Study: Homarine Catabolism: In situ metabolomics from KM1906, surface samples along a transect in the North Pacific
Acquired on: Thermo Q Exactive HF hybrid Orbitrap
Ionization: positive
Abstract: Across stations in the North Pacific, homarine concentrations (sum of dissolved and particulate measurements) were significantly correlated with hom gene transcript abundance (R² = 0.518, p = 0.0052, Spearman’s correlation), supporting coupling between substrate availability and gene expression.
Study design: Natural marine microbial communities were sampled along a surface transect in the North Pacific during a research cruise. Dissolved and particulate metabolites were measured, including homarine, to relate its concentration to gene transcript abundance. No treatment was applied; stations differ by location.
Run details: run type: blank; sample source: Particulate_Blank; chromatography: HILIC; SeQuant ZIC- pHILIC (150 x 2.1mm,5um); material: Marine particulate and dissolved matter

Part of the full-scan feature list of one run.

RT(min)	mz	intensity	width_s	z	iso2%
6.42	87.092	1.8e5	8	-	-
6.43	247.167	6.7e5	346	1	-
6.45	72.081	3.6e5	104	-	-
6.45	112.062	2.1e5	13	-	-
6.46	100.076	2.5e5	19	-	-
6.52	125.071	2.7e5	208	-	-
6.57	130.159	2.4e5	139	-	-
6.59	87.092	1.9e5	152	-	-
6.62	75.100	1.7e5	198	-	-
6.83	132.102	2.8e5	128	-	-
6.85	234.077	1.8e5	446	-	-
6.95	127.073	1.5e6	17	-	-
6.97	85.133	3.7e7	17	1	-
6.97	66.116	2.6e6	16	1	-
6.97	393.166	2.8e5	19	-	-
6.97	86.130	1.6e5	14	-	-
6.98	169.257	1.2e6	13	1	-
6.98	68.130	9.5e5	16	1	-
6.98	115.123	2.8e5	150	-	-
6.98	335.113	2.3e5	21	-	-
7.01	419.238	3.6e5	15	-	-
7.03	118.052	3.5e5	5	-	-
7.03	84.127	2.8e5	15	-	-
7.09	117.049	1.9e7	16	1	2
7.09	233.090	1.3e6	12	1	-
7.09	124.087	6.7e5	13	-	-
7.09	125.038	4.7e5	38	-	-
7.09	116.052	4.6e5	16	-	-
7.09	99.025	1.6e5	13	-	-
7.09	98.072	1.5e5	4	-	-
7.10	112.051	1.9e5	18	-	-
7.21	132.102	2.9e5	54	-	-
7.23	72.081	4.2e5	37	-	-
7.24	70.066	3.0e5	208	-	-
7.24	112.062	2.0e5	8	-	-
7.26	153.077	1.3e6	30	1	5
7.26	136.051	3.3e5	28	-	-
7.28	133.099	7.3e5	12	-	-
7.32	62.061	5.5e5	178	-	-
7.34	88.076	6.1e5	114	-	-
7.34	87.094	3.0e5	19	-	-
7.35	181.011	5.6e7	17	-	-
7.35	97.084	2.0e5	15	-	-
7.35	160.181	1.9e5	48	1	-
7.35	141.114	1.6e5	73	-	-
7.39	182.015	1.7e6	16	1	-
7.39	180.008	1.0e6	17	-	-
7.39	92.037	9.6e5	9	-	-
7.42	104.071	2.4e6	176	1	-
7.46	86.061	3.1e5	199	-	-
7.46	126.105	1.7e5	6	-	-
7.49	354.051	2.0e5	337	-	-
7.50	118.087	2.5e6	26	-	-
7.50	126.105	1.9e5	9	-	-
7.50	312.041	1.7e5	327	-	-
7.52	124.100	4.0e7	16	-	-
7.52	118.065	1.1e6	7	-	-
7.52	123.103	3.6e5	15	-	-
7.52	139.143	1.5e5	16	-	-
7.53	171.113	1.1e6	208	-	-
7.53	123.097	9.3e5	16	-	-
7.53	190.107	7.2e5	112	1	-
7.55	119.090	1.5e5	22	-	-
7.74	115.123	2.1e5	14	-	-
7.79	139.143	2.9e5	6	-	-
7.81	94.546	1.6e5	19	-	-
7.85	75.056	2.1e5	124	-	-
7.87	139.143	3.4e5	5	1	-
7.90	139.050	2.9e5	19	-	-
7.98	116.985	1.5e5	27	-	-
7.99	184.956	3.1e5	52	1	-
7.99	112.062	2.4e5	12	-	-
8.02	111.092	4.4e5	117	-	-
8.04	118.065	1.4e6	49	-	-
8.04	92.037	8.9e5	129	-	-
8.04	283.907	2.0e5	43	-	-
8.05	75.056	2.4e5	38	-	-
8.05	115.123	2.1e5	99	1	-
8.11	139.123	3.5e5	395	-	-
8.16	95.044	2.1e5	96	-	-
8.17	227.980	8.3e5	53	-	-
8.19	94.546	1.6e5	26	-	-
8.20	186.954	3.3e5	53	1	-
8.25	225.983	7.3e5	54	-	-
8.28	122.081	2.1e6	17	1	-
8.33	126.137	2.7e5	5	-	-
8.37	143.049	1.8e5	62	-	-
8.42	165.067	3.1e5	117	-	-
8.43	106.087	7.3e5	28	-	-
8.43	82.014	3.9e5	104	-	-
8.45	118.065	1.3e6	6	-	-
8.45	200.112	2.0e5	15	-	-
8.46	123.041	5.5e6	125	1	15
8.46	164.067	3.0e6	123	-	-
8.46	141.051	1.1e6	117	1	-
8.46	177.036	5.8e5	15	1	-
8.46	166.065	4.6e5	119	-	-
8.46	94.546	1.9e5	47	-	-
8.48	155.054	1.2e7	16	1	-
8.48	126.137	7.0e5	27	-	-
8.48	154.057	2.3e5	16	-	-
8.48	100.025	2.3e5	106	-	-
8.49	61.040	3.2e5	94	-	-
8.54	118.065	1.2e6	5	-	-
8.55	367.094	8.7e5	137	-	-
8.55	111.092	3.4e5	85	-	-
8.57	166.046	2.0e5	118	-	-
8.58	121.032	3.1e5	7	-	-
8.58	80.132	2.9e5	27	-	-
8.66	118.065	1.2e6	7	-	-
8.71	338.342	1.0e6	530	-	-
8.71	292.014	1.9e5	116	-	-
8.71	251.991	1.8e5	97	-	-
8.72	118.065	1.4e6	127	-	-
8.74	112.062	1.8e5	12	-	-
8.75	339.345	2.5e5	512	-	-
8.77	250.988	8.2e6	133	-	-
8.77	268.015	5.5e5	109	-	-
8.78	265.004	5.4e5	460	-	-
8.83	223.977	1.7e5	123	-	-
8.87	75.056	2.3e5	110	-	-
8.89	124.087	4.8e5	11	-	-
9.00	194.118	1.9e5	227	-	-
9.07	755.020	3.1e5	35	-	-
9.15	124.087	4.6e5	22	-	-
9.15	757.018	3.8e5	36	-	-
9.15	139.050	3.7e5	22	1	-
9.15	759.015	3.4e5	33	-	-
9.15	761.012	2.0e5	35	-	-
9.15	94.546	1.8e5	29	-	-
9.16	123.115	4.0e6	15	1	-
9.16	116.071	4.3e5	14	1	-
9.18	122.109	8.9e5	14	-	-
9.18	77.110	3.7e5	15	-	-
9.18	121.102	2.3e5	14	-	-
9.41	313.984	1.7e5	52	-	-
9.42	124.087	4.2e5	5	-	-
9.42	94.546	1.6e5	4	1	-
9.48	141.074	2.8e5	5	-	-
9.48	112.062	1.6e5	13	-	-
9.54	212.095	6.4e6	89	-	-
9.59	143.082	1.2e6	15	1	-
9.64	82.538	1.4e5	101	-	-
9.65	124.087	4.2e5	64	-	-
9.67	190.108	3.4e5	29	-	-
9.68	83.061	6.9e5	50	-	-
9.68	213.099	4.6e5	88	-	-
9.68	716.026	1.6e5	76	-	-
9.74	94.546	2.1e5	27	-	-
9.79	92.037	7.5e5	21	-	-
9.91	94.546	1.9e5	11	-	-
9.97	135.048	5.9e5	17	-	-
10.00	92.038	7.2e5	23	-	-
10.10	118.087	6.5e5	12	-	-
10.10	94.546	2.1e5	23	-	-
10.12	148.106	6.4e5	40	-	-
10.17	141.007	6.0e5	99	-	-
10.23	718.023	1.6e5	100	-	-
10.35	94.546	2.3e5	10	-	-
10.35	710.571	1.5e5	13	-	-
10.39	714.566	3.3e5	39	-	-
10.47	452.045	2.1e5	77	-	-
10.48	443.058	2.0e5	45	-	-
10.48	153.984	1.8e5	20	-	-
10.54	502.052	1.5e5	27	-	-
10.57	285.047	1.3e6	79	-	-
10.59	718.060	8.2e5	70	-	-
10.60	418.554	6.2e5	50	-	-
10.60	554.557	2.1e5	44	-	-
10.60	470.559	1.8e5	25	-	-
10.60	363.554	1.6e5	38	-	-
10.62	552.061	2.7e6	64	-	-
10.62	503.052	1.1e6	83	-	-
10.62	708.074	2.1e5	54	-	-
10.62	474.553	1.9e5	5	-	-
10.62	610.057	1.6e5	39	-	-
10.66	723.053	3.5e5	77	-	-
10.66	579.561	2.4e5	18	-	-
10.66	416.557	2.4e5	52	-	-
10.68	719.059	3.8e6	79	-	-
10.68	501.055	2.3e6	82	-	-
10.68	551.062	1.7e6	64	-	-
10.68	658.067	9.8e5	82	-	-
10.68	505.049	3.8e5	77	-	-
10.68	397.045	2.4e5	79	-	-
10.68	498.058	2.2e5	35	-	-
10.68	394.049	2.0e5	33	-	-
10.68	524.561	1.5e5	38	-	-
10.69	444.057	2.9e6	82	-	-
10.69	342.045	1.2e6	82	-	-
10.69	141.007	7.3e5	34	-	-
10.69	339.049	4.6e5	59	-	-
10.71	554.058	2.3e6	69	-	-
10.71	283.050	7.4e5	82	-	-
10.71	366.549	2.8e5	52	-	-
10.71	611.055	2.7e5	63	-	-
10.71	526.558	2.5e5	18	-	-
10.71	341.045	2.0e5	56	-	-
10.71	88.064	2.0e5	54	-	-
10.71	578.562	1.9e5	18	-	-
